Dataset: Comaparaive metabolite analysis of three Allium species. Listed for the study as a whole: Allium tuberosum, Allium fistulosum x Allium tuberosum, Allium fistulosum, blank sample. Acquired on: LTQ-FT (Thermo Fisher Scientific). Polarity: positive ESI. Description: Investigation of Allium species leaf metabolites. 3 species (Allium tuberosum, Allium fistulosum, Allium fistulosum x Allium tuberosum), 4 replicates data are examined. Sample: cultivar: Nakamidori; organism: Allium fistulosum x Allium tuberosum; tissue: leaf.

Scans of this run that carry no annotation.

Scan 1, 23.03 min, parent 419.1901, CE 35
[
229.863;1518,
239.247;1548,
256.988;1063,
275.107;2863,
282.892;1809,
284.005;1584,
298.932;2326,
325.831;3278,
329.262;1581,
332.695;1586,
344.713;1125,
352.020;2717,
355.003;950,
357.141;1844,
359.254;3174,
373.008;3208,
378.074;9999,
380.046;914,
392.798;1150,
396.192;5331,
396.812;3515,
399.403;1683,
401.121;8398,
402.465;1328,
403.261;3630,
404.117;1816,
407.790;6913,
409.770;2510
]

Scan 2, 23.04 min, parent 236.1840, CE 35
[
86.112;9999,
87.093;6274,
166.059;4182
]

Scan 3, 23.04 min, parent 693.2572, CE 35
[
385.147;1405,
426.304;1121,
445.228;1383,
449.197;2325,
485.864;1106,
512.683;911,
513.294;893,
520.777;890,
528.203;878,
553.438;2690,
558.019;915,
558.700;1357,
571.297;898,
605.511;1745,
624.993;1017,
638.453;1322,
643.261;2065,
649.230;2558,
650.969;952,
655.168;1838,
656.870;3049,
661.137;2484,
673.723;1101,
674.394;1494,
675.221;9999,
680.558;886,
682.428;2846,
683.849;1070
]

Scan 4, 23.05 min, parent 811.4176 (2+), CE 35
[
666.130;2666,
667.051;566,
679.798;4182,
680.428;4494,
681.074;1753,
722.619;2385,
723.485;537,
727.672;443,
728.477;539,
736.303;9999,
736.920;8993,
737.551;2805,
788.073;3838,
789.053;912,
793.061;1261,
794.016;1158,
801.673;1481,
994.352;791,
1065.453;1678,
1066.567;893,
1164.627;3166,
1165.602;1994,
1166.608;613,
1221.589;1424,
1222.579;758
]

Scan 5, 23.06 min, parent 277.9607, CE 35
[
130.079;1133,
139.116;587,
145.117;1327,
145.975;791,
165.164;513,
179.162;532,
192.919;1081,
195.000;1048,
203.061;859,
204.908;894,
207.048;1251,
208.225;2395,
211.775;1714,
213.908;1918,
222.042;3232,
225.037;1114,
229.141;553,
231.187;1219,
232.095;1127,
234.187;4514,
245.094;895,
246.122;721,
254.799;1030,
258.909;2671,
260.076;9999,
261.254;915,
262.140;2218,
263.168;1813
]

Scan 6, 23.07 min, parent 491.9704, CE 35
[
243.150;1955,
261.069;1293,
278.900;1094,
292.955;439,
293.922;1461,
340.905;529,
355.770;9999,
356.882;446,
373.230;897
]

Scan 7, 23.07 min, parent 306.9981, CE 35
[
176.782;1227,
195.026;1254,
202.049;1346,
219.270;1200,
222.817;1991,
232.033;2076,
244.073;1853,
244.994;1777,
246.975;1161,
260.055;2597,
261.044;4792,
262.261;1454,
263.031;3891,
263.881;2071,
265.269;1672,
266.106;6913,
275.846;1783,
277.088;1084,
278.955;6811,
280.015;5112,
284.709;1305,
288.170;9999,
289.202;6323,
290.912;2086,
292.059;2739,
297.927;3442,
299.125;2090,
305.007;1643
]

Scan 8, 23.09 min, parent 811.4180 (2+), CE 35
[
308.197;419,
666.076;2585,
666.935;402,
679.806;4997,
680.505;5790,
722.605;2365,
723.536;584,
727.781;831,
728.507;404,
736.298;9735,
737.035;9999,
737.933;648,
788.061;2944,
789.134;878,
792.786;519,
793.569;1234,
801.733;1163,
994.471;587,
1065.490;1306,
1066.526;607,
1164.511;2651,
1165.520;1640,
1166.514;798,
1221.557;1099,
1222.583;807
]

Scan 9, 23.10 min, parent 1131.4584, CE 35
[
486.097;501,
605.038;628,
612.992;505,
645.425;4799,
727.398;420,
757.226;2210,
761.061;1958,
775.359;1234,
789.222;703,
796.846;2342,
807.315;3232,
815.273;1639,
846.419;1727,
856.145;703,
878.860;1074,
919.639;784,
936.899;2330,
951.157;1089,
963.327;1667,
969.371;5776,
971.495;4931,
974.219;1892,
975.859;1398,
979.133;3498,
1093.111;9999,
1099.350;1968,
1101.328;425,
1113.713;882
]

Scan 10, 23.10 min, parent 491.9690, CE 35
[
243.201;1262,
260.991;1278,
278.814;1177,
293.955;1401,
355.816;9999,
373.256;729
]

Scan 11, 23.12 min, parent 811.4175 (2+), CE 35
[
666.075;1553,
679.815;2810,
680.425;2644,
681.040;940,
722.583;1279,
727.701;409,
736.568;9999,
737.471;2008,
788.068;2106,
788.926;410,
793.597;844,
801.700;706,
994.446;435,
1065.500;745,
1164.586;1891,
1165.536;1098,
1221.516;697,
1222.600;463
]

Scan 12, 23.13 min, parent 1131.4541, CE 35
[
416.261;2434,
448.176;2837,
492.425;3215,
605.129;4689,
632.301;3010,
645.294;9125,
684.363;2517,
705.220;2052,
789.339;7031,
795.341;4426,
807.322;9999,
827.920;3130,
845.242;3654,
883.350;3728,
914.946;2851,
930.426;7128,
936.968;3252,
950.623;7328,
969.108;5341,
983.598;8686,
1000.748;6035,
1008.146;4697,
1093.233;6508,
1094.975;2392,
1098.995;4187,
1099.652;5336,
1109.143;7973,
1113.515;9276
]

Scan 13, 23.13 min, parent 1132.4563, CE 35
[
574.310;2361,
614.273;7480,
623.082;1819,
645.469;1937,
664.311;3278,
743.300;1859,
754.331;3645,
756.959;3781,
763.712;2854,
776.544;4909,
784.786;3847,
790.706;5888,
795.296;4555,
908.561;9999,
920.391;5195,
922.201;3420,
938.355;3571,
965.186;2505,
967.540;2505,
969.687;3003,
970.495;6757,
1023.816;3015,
1082.248;4060,
1086.389;3066,
1097.774;4343,
1099.820;3869,
1100.568;6420,
1114.358;6879
]

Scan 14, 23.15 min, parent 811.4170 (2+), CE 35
[
665.865;723,
666.619;806,
680.099;4743,
681.002;866,
722.406;805,
723.172;779,
727.755;464,
736.585;9999,
737.512;1827,
788.159;1847,
793.163;804,
794.058;402,
801.682;687,
1065.473;637,
1164.548;1891,
1165.618;1025,
1221.556;563
]

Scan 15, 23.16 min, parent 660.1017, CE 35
[
219.094;1460,
348.050;559,
428.017;1095,
531.004;9999,
585.041;1149
]

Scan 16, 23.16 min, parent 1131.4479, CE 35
[
492.222;5971,
644.603;3606,
652.308;3549,
757.312;3818,
775.417;6201,
778.404;4626,
789.537;2912,
807.214;5122,
813.981;2169,
844.428;2099,
878.205;2824,
919.421;4223,
933.236;2164,
937.474;1728,
939.286;2712,
950.066;2756,
951.087;2029,
958.665;3925,
959.761;3420,
960.977;2005,
969.242;3286,
1008.647;5649,
1009.384;1666,
1081.262;1621,
1081.943;6035,
1099.312;6205,
1112.972;9999,
1115.169;4511
]

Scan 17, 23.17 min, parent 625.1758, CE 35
[
301.189;3606,
413.362;1252,
463.217;9999,
607.256;2350
]

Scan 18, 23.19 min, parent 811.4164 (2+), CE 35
[
308.299;530,
456.295;400,
666.058;1612,
667.055;517,
679.881;4585,
680.583;4311,
681.608;440,
722.626;1819,
723.517;561,
728.162;504,
736.338;8622,
737.056;9999,
787.941;2632,
788.737;1503,
793.198;1356,
794.034;622,
801.752;1293,
994.568;710,
1065.509;1297,
1066.486;763,
1164.504;2622,
1165.549;1789,
1221.574;884,
1222.612;855
]

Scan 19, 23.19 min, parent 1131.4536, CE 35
[
460.159;4360,
492.316;3527,
581.408;1676,
584.309;1805,
613.383;5668,
645.081;6469,
654.281;4301,
778.969;1631,
786.043;3227,
788.990;3286,
796.516;2544,
806.909;2470,
830.292;1622,
859.645;1509,
869.283;1460,
883.444;2119,
901.127;1666,
929.657;2546,
941.325;2459,
951.189;2245,
969.154;5244,
976.337;2627,
1008.272;1832,
1081.280;2337,
1099.289;9999,
1110.798;2489,
1112.979;3415,
1113.904;3894
]

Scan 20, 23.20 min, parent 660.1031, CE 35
[
219.171;1378,
348.200;622,
428.071;1265,
531.018;9999,
585.034;1146
]

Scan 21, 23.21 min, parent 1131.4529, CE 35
[
327.207;2707,
448.159;1968,
492.165;6987,
596.993;1472,
599.208;1431,
613.252;2038,
645.011;4978,
775.309;4504,
784.252;1465,
789.349;3972,
807.155;4318,
850.526;1986,
905.604;1728,
919.499;1609,
951.352;1870,
960.269;2649,
969.079;9999,
1008.219;1455,
1010.371;2663,
1019.204;2990,
1056.254;3020,
1081.391;2851,
1093.281;2959,
1095.302;1433,
1099.144;4084,
1112.611;3901,
1113.469;5854,
1117.420;4636
]

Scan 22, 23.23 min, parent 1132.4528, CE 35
[
369.208;2041,
412.405;3869,
432.299;4087,
492.258;9999,
493.130;5761,
598.283;3274,
613.340;3300,
645.322;9452,
715.932;3149,
728.573;2204,
776.049;7323,
789.517;2885,
807.172;3083,
814.043;1891,
937.248;4643,
938.585;2207,
950.942;2164,
969.042;6220,
970.290;3869,
1009.500;2012,
1043.872;3652,
1052.960;5561,
1086.517;4209,
1099.532;5537,
1100.253;9970,
1103.095;1857,
1113.236;2196,
1114.688;3259
]

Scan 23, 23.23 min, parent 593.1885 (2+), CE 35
[
344.188;601,
350.081;1311,
431.008;2583,
502.934;1817,
512.031;9999,
513.177;459,
523.527;455,
531.606;540,
577.191;532,
699.216;1920,
860.546;671,
861.243;2368
]

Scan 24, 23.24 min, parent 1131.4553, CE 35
[
369.071;1138,
432.187;918,
442.300;908,
460.176;2441,
472.279;931,
480.470;907,
492.241;9999,
612.842;2461,
645.227;4646,
672.487;2490,
757.557;859,
775.322;1760,
806.877;3740,
807.527;1230,
919.226;1116,
937.574;2373,
969.250;3066,
997.219;3733,
1008.092;2178,
1032.681;954,
1081.536;3491,
1085.337;2110,
1094.657;1173,
1099.213;6830,
1101.243;1352,
1113.091;1625,
1113.700;2903,
1115.376;1576
]

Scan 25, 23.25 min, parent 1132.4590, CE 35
[
351.216;547,
369.276;796,
432.376;433,
448.226;607,
460.097;786,
492.203;5244,
493.356;859,
609.515;505,
613.169;2391,
626.940;757,
645.005;9999,
646.114;2090,
757.543;621,
775.365;709,
789.252;832,
807.087;5331,
808.134;1033,
937.049;2001,
938.188;1092,
951.274;912,
969.063;6479,
970.061;2064,
1017.415;491,
1063.010;701,
1095.507;594,
1099.119;3174,
1100.255;3381,
1114.001;510
]

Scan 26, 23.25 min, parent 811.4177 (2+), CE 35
[
665.847;885,
666.539;548,
680.101;4575,
681.012;1076,
722.418;632,
723.188;695,
727.650;412,
736.569;9999,
737.462;1808,
788.149;1814,
793.305;832,
794.130;417,
801.746;760,
987.561;807,
1042.740;606,
1065.425;887,
1164.550;1826,
1165.565;1130,
1221.591;745,
1222.615;544
]

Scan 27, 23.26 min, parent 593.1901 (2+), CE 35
[
350.048;2315,
430.835;2771,
495.990;523,
503.030;1356,
511.999;9999,
512.831;525,
523.082;487,
523.733;792,
577.142;467,
667.234;512,
698.441;593,
699.110;2220,
829.172;518,
860.540;1260,
861.234;2815
]

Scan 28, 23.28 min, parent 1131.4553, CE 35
[
369.079;3571,
371.285;3034,
448.193;3918,
453.511;3974,
490.237;1733,
492.071;9999,
626.185;2658,
627.464;5854,
645.094;7978,
755.301;1859,
771.399;2291,
786.170;1625,
789.424;7973,
806.583;2458,
807.256;1695,
835.290;1693,
919.697;2196,
921.568;1909,
936.843;3296,
969.312;2739,
979.982;4443,
1026.656;3974,
1080.924;2815,
1082.667;7900,
1085.094;2197,
1099.012;3125,
1101.115;1694,
1112.842;6562
]

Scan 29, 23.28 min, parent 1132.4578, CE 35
[
419.677;1260,
433.197;1421,
435.979;1700,
447.989;1985,
449.504;2290,
460.150;1672,
480.150;1715,
492.183;5546,
493.239;1859,
518.223;1565,
613.227;2336,
645.080;4309,
646.192;2751,
685.995;1267,
790.296;1302,
806.917;3315,
807.929;1660,
829.153;1090,
901.294;2915,
933.547;1820,
935.327;2301,
938.252;5532,
979.441;1853,
1021.909;1261,
1081.285;2922,
1099.211;1466,
1100.418;9999,
1114.327;7094
]

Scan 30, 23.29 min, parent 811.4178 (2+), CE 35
[
666.149;1167,
679.935;3161,
680.546;2771,
722.667;1572,
727.755;477,
736.608;9999,
737.513;1329,
787.837;825,
788.550;1039,
793.268;693,
801.556;410,
978.405;469,
987.418;1385,
988.230;538,
1042.386;483,
1043.046;705,
1047.449;552,
1065.549;623,
1164.559;1225,
1165.628;892,
1221.686;696
]

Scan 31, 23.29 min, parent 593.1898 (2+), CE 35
[
350.046;2746,
430.901;4121,
496.058;715,
502.997;928,
511.934;9999,
523.560;883,
577.218;601,
667.203;497,
698.273;536,
699.221;2668,
860.429;1155,
861.129;4492
]

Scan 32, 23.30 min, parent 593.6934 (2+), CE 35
[
350.032;1626,
430.954;2265,
431.649;654,
496.204;566,
503.060;1133,
512.161;9999,
523.672;607,
667.163;596,
699.146;1944,
700.196;589,
861.136;3444,
862.136;1138
]

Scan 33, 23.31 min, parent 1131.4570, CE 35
[
327.246;1667,
371.292;1363,
404.305;1116,
432.275;3689,
448.024;2001,
459.946;2732,
492.249;9999,
613.268;1506,
638.359;2624,
645.007;2636,
662.415;2378,
761.408;1839,
775.643;1299,
789.364;3296,
806.692;1628,
857.554;1774,
901.520;1627,
933.155;1990,
951.222;2178,
968.665;1593,
976.457;1595,
1045.667;2475,
1081.704;1866,
1085.280;3574,
1097.847;1955,
1099.331;2912,
1113.508;1132,
1117.253;5937
]

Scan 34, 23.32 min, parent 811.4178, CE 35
[
666.132;1413,
680.049;4834,
680.988;1105,
722.596;1520,
727.606;481,
736.597;9999,
737.517;1769,
782.011;522,
787.871;1191,
788.678;1406,
793.164;867,
794.060;723,
799.045;856,
801.725;586
]

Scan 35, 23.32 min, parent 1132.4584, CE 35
[
442.138;1959,
460.129;4055,
466.148;1990,
477.052;2146,
481.255;4646,
492.142;9999,
612.376;2719,
613.380;2193,
618.344;1993,
757.544;2264,
758.571;2394,
776.138;2585,
788.553;2307,
789.517;2829,
807.338;3235,
816.602;2241,
919.390;2147,
922.590;4873,
933.065;3061,
959.429;2373,
962.732;3393,
967.559;2761,
970.205;7880,
1082.663;4772,
1085.491;2671,
1099.128;2846,
1100.246;9643,
1114.250;5820
]

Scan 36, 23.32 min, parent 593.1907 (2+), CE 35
[
325.143;657,
333.989;1543,
349.566;2328,
350.189;5512,
379.125;788,
415.001;913,
422.079;644,
430.525;4433,
431.130;4909,
487.079;829,
496.156;1649,
503.214;2214,
511.477;4963,
512.168;8002,
513.491;866,
523.606;1647,
548.197;740,
562.951;1088,
574.253;934,
575.223;1093,
576.056;962,
577.127;1581,
667.163;1412,
697.954;1276,
699.104;6801,
859.525;809,
860.378;2871,
861.153;9999
]

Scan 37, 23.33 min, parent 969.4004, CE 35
[
492.101;2136,
522.346;472,
523.120;517,
613.129;2690,
644.418;1026,
645.243;4406,
686.350;700,
695.093;545,
753.411;699,
757.281;1343,
774.921;1000,
775.691;621,
789.124;2651,
796.279;970,
807.001;9999,
807.649;778,
829.177;846,
890.766;442,
901.331;613,
914.221;728,
915.319;889,
919.437;1183,
924.994;1581,
932.790;446,
933.894;1589,
937.271;6201,
944.396;909,
951.394;2442
]

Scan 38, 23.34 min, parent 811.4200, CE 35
[
666.081;1052,
679.811;2333,
680.484;2595,
722.597;898,
736.570;9999,
737.446;1374,
782.589;476,
788.025;1532,
788.952;649,
793.071;630,
799.023;1063,
801.719;836
]

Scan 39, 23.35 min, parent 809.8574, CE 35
[
279.154;487,
665.795;2140,
679.841;6039,
722.489;1595,
727.637;620,
736.344;9999,
753.589;476,
777.028;596,
780.637;408,
781.867;1479,
785.703;511,
787.907;2488,
792.142;542,
793.034;1177,
794.456;410,
798.550;609
]

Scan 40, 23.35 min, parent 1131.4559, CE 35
[
430.150;837,
447.994;757,
495.241;2964,
536.161;2093,
613.107;3542,
654.156;4921,
696.331;773,
735.193;2153,
753.203;1415,
757.688;2983,
789.268;4877,
849.287;673,
939.025;3945,
943.779;2229,
951.531;674,
969.462;7895,
1008.283;3066,
1026.664;5922,
1081.562;7626,
1092.062;3208,
1095.742;9999,
1099.274;6874,
1103.572;2020
]

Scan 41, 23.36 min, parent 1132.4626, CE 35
[
414.331;5917,
430.455;3623,
553.072;2329,
609.719;1946,
669.673;1756,
731.014;3244,
758.028;4279,
776.356;2988,
789.410;3271,
790.287;3833,
807.071;3711,
808.471;4531,
857.071;4948,
884.471;2219,
938.315;4875,
959.592;2342,
967.750;3227,
969.796;1816,
992.841;1821,
1007.512;1700,
1036.585;2785,
1068.964;2472,
1082.369;6733,
1086.391;3027,
1095.578;1809,
1099.490;5595,
1100.283;9999,
1115.432;4604
]

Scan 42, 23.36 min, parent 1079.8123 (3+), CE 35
[
963.647;851,
978.017;964,
981.708;1971,
987.365;1041,
1004.896;1069,
1013.205;1456,
1019.896;1748,
1023.663;1016,
1024.632;1645,
1025.516;788,
1032.225;800,
1036.876;1100,
1037.942;884,
1041.114;1058,
1046.997;2600,
1047.729;1784,
1056.525;1658,
1058.845;942,
1064.921;2185,
1423.411;913,
1424.790;912,
1466.339;1203,
1467.194;1709,
1471.236;1456,
1472.348;931,
1480.300;9999,
1481.125;5107,
1481.831;1094
]

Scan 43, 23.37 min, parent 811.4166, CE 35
[
666.104;1483,
679.900;3186,
680.521;2617,
722.323;668,
723.048;840,
736.580;9999,
737.488;2079,
787.907;752,
788.580;1136,
793.133;784,
793.903;455,
794.759;495,
799.154;1523,
801.692;795
]

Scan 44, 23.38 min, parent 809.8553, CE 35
[
279.126;693,
665.873;1368,
679.738;6323,
722.443;1820,
736.297;9999,
757.921;547,
774.709;421,
781.694;440,
787.973;2054,
792.934;774,
794.181;783,
798.772;911
]

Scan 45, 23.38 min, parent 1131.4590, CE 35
[
549.313;1981,
613.133;3410,
645.182;2383,
666.646;1687,
675.081;2215,
679.359;3493,
713.922;1770,
729.074;2876,
775.088;3747,
788.632;2636,
789.246;2495,
796.575;2807,
807.093;9672,
915.401;3364,
919.383;5097,
951.435;4819,
976.276;6952,
990.715;4423,
1002.316;3396,
1008.090;1892,
1033.557;4316,
1075.403;5263,
1081.344;5956,
1090.434;1982,
1093.418;9999,
1095.149;4711,
1103.857;2475,
1113.519;2477
]

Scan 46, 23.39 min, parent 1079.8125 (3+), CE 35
[
977.922;898,
980.837;1157,
986.840;2210,
987.515;1306,
1004.496;1021,
1013.566;1273,
1017.452;1139,
1019.220;1727,
1019.896;853,
1023.434;3205,
1025.396;1012,
1026.486;814,
1037.117;1831,
1040.690;977,
1046.837;4306,
1055.908;1041,
1056.515;1265,
1059.099;1897,
1064.406;2148,
1415.989;975,
1423.508;1791,
1462.175;1065,
1465.762;1943,
1466.679;2333,
1470.869;1822,
1471.489;917,
1479.829;9999,
1480.561;7245
]

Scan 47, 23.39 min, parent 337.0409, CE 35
[
122.996;2483,
143.965;409,
215.067;793,
253.050;3657,
301.002;657,
319.022;1726,
320.923;9999,
321.964;1068
]

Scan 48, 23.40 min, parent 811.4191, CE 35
[
308.194;471,
439.253;471,
666.068;2137,
666.988;466,
680.107;8573,
680.967;1816,
722.575;2529,
727.537;513,
728.712;406,
736.443;9999,
737.112;8256,
737.981;411,
788.071;2993,
789.074;568,
793.239;1141,
794.260;937,
798.958;993,
801.323;666,
802.064;799
]

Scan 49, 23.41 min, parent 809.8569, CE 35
[
665.797;1551,
679.840;4953,
722.395;1470,
727.541;574,
736.380;9999,
787.839;1215,
793.100;833,
798.502;591
]

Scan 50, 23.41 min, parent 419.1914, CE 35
[
214.776;574,
218.987;412,
229.077;716,
230.846;649,
257.121;662,
314.917;1522,
329.066;654,
341.700;879,
344.861;748,
346.166;560,
352.145;525,
358.865;2619,
364.051;702,
367.904;587,
373.061;1257,
374.434;1648,
378.103;9999,
386.959;1327,
390.970;2197,
396.863;2010,
397.477;2293,
400.882;3506,
402.198;777,
403.170;3794,
403.934;1533,
405.010;663,
409.720;851,
410.710;2053
]

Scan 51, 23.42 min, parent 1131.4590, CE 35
[
515.037;1539,
536.371;1328,
566.394;1388,
634.720;1571,
670.960;1938,
757.250;4367,
814.537;1297,
853.474;1878,
874.512;2269,
884.673;1286,
919.472;3628,
937.168;3134,
951.083;4238,
955.307;5190,
962.535;2983,
994.554;2153,
1007.552;2920,
1008.437;2683,
1013.123;1511,
1049.939;1542,
1055.636;3838,
1077.444;1836,
1079.293;1603,
1081.182;9999,
1095.248;2893,
1099.245;3735,
1104.734;1791,
1111.668;4589
]
